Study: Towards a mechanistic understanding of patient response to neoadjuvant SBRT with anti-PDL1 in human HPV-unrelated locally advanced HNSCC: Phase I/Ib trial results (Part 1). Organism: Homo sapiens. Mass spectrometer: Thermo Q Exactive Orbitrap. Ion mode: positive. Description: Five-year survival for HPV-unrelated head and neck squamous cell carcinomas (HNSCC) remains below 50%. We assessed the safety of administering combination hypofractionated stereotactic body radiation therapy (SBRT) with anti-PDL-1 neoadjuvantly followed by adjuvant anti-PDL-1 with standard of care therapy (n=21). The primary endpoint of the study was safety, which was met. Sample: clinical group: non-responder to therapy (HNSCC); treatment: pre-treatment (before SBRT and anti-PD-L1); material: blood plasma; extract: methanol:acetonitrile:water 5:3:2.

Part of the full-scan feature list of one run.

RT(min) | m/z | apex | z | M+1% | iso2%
0.75 | 173.071 | 2.7e4 | - | - | -
0.75 | 71.050 | 2.6e4 | - | - | -
0.75 | 179.107 | 2.2e4 | - | - | -
0.76 | 119.942 | 3.3e4 | - | - | -
0.76 | 182.104 | 2.5e4 | - | - | -
0.76 | 85.048 | 2.2e4 | - | - | -
0.76 | 315.079 | 1.0e5 | - | - | -
0.76 | 121.940 | 4.0e4 | - | - | -
0.76 | 116.985 | 3.5e4 | - | - | -
0.76 | 127.058 | 2.4e4 | - | - | -
0.77 | 203.975 | 4.7e4 | - | - | -
0.77 | 381.986 | 4.1e4 | - | - | -
0.77 | 180.959 | 2.3e4 | - | - | -
0.77 | 539.146 | 2.2e4 | - | - | -
0.77 | 214.003 | 5.6e4 | - | - | -
0.77 | 189.959 | 4.9e4 | - | - | -
0.78 | 172.977 | 1.8e5 | - | - | -
0.78 | 128.951 | 1.0e5 | - | - | -
0.78 | 111.985 | 3.4e4 | - | - | -
0.78 | 158.961 | 2.8e4 | - | - | -
0.79 | 322.949 | 3.1e5 | - | - | -
0.79 | 324.946 | 1.1e5 | - | - | -
0.79 | 298.949 | 1.1e5 | - | - | -
0.79 | 137.987 | 6.2e4 | - | - | -
0.79 | 313.948 | 5.8e4 | - | - | -
0.79 | 379.899 | 5.3e4 | - | - | -
0.79 | 169.977 | 4.9e4 | - | - | -
0.79 | 279.927 | 4.8e4 | - | - | -
0.79 | 277.972 | 4.6e4 | - | - | -
0.79 | 200.972 | 4.0e4 | - | - | -
0.79 | 307.024 | 3.8e4 | - | - | -
0.79 | 114.972 | 3.6e4 | - | - | -
0.79 | 149.940 | 3.3e4 | - | - | -
0.79 | 211.133 | 1.9e4 | - | - | -
0.79 | 219.966 | 3.2e5 | - | - | -
0.79 | 335.977 | 1.5e5 | - | - | -
0.79 | 240.987 | 1.1e5 | - | - | -
0.79 | 299.933 | 8.4e4 | - | - | -
0.79 | 233.982 | 8.0e4 | - | - | -
0.79 | 117.102 | 7.9e4 | - | - | -
0.79 | 232.953 | 7.7e4 | - | - | -
0.79 | 321.998 | 4.8e4 | - | - | -
0.79 | 209.937 | 3.5e4 | - | - | -
0.79 | 300.946 | 3.0e4 | - | - | -
0.79 | 304.938 | 2.6e4 | - | - | -
0.80 | 291.951 | 3.6e5 | - | - | -
0.80 | 429.025 | 2.4e5 | 1 | 14 | -
0.80 | 373.097 | 1.6e5 | 1 | 21 | -
0.80 | 201.956 | 1.3e5 | - | - | -
0.80 | 332.977 | 1.2e5 | - | - | -
0.80 | 272.007 | 1.1e5 | - | - | -
0.80 | 327.869 | 9.7e4 | - | - | -
0.80 | 325.871 | 9.4e4 | - | - | -
0.80 | 276.986 | 7.5e4 | - | - | -
0.80 | 434.169 | 6.4e4 | - | - | -
0.80 | 324.217 | 5.4e4 | - | - | -
0.80 | 135.117 | 4.0e4 | - | - | -
0.80 | 195.102 | 3.5e4 | - | - | -
0.80 | 149.026 | 3.5e4 | - | - | -
0.80 | 75.101 | 3.2e4 | - | - | -
0.80 | 142.123 | 3.0e4 | - | - | -
0.80 | 164.070 | 3.0e4 | - | - | -
0.80 | 221.117 | 2.6e4 | - | - | -
0.81 | 517.898 | 1.4e5 | - | - | -
0.81 | 519.896 | 1.1e5 | - | - | -
0.81 | 495.931 | 9.5e4 | - | - | -
0.81 | 490.975 | 8.0e4 | - | - | -
0.81 | 205.086 | 7.4e4 | - | - | -
0.81 | 101.024 | 7.2e4 | - | - | -
0.81 | 520.139 | 4.7e4 | - | - | -
0.81 | 170.117 | 4.4e4 | - | - | -
0.81 | 113.024 | 4.4e4 | - | - | -
0.81 | 128.042 | 4.3e4 | - | - | -
0.81 | 595.135 | 3.4e4 | - | - | -
0.81 | 121.101 | 2.6e4 | - | - | -
0.81 | 359.028 | 2.6e4 | - | - | -
0.81 | 224.063 | 1.5e5 | - | - | -
0.81 | 225.060 | 1.2e5 | - | - | -
0.81 | 203.081 | 9.9e4 | - | - | -
0.81 | 446.120 | 7.5e4 | - | - | -
0.81 | 192.032 | 5.4e4 | - | - | -
0.81 | 165.039 | 5.2e4 | - | - | -
0.81 | 228.232 | 4.9e4 | - | - | -
0.81 | 611.165 | 3.4e4 | - | - | -
0.81 | 268.978 | 3.1e4 | - | - | -
0.81 | 253.216 | 3.0e4 | - | - | -
0.82 | 171.029 | 3.3e5 | - | - | -
0.82 | 435.977 | 3.1e5 | - | - | -
0.82 | 415.964 | 1.6e5 | - | - | -
0.82 | 535.949 | 1.2e5 | 1 | 33 | -
0.82 | 459.954 | 1.1e5 | - | - | -
0.82 | 629.998 | 1.1e5 | - | - | -
0.82 | 169.097 | 9.5e4 | - | - | -
0.82 | 651.981 | 6.5e4 | - | - | -
0.82 | 391.987 | 6.5e4 | - | - | -
0.82 | 520.984 | 5.6e4 | - | - | -
0.82 | 647.024 | 5.6e4 | - | - | -
0.82 | 667.175 | 5.6e4 | - | - | -
0.82 | 112.087 | 5.5e4 | - | - | -
0.82 | 538.035 | 4.2e4 | - | - | -
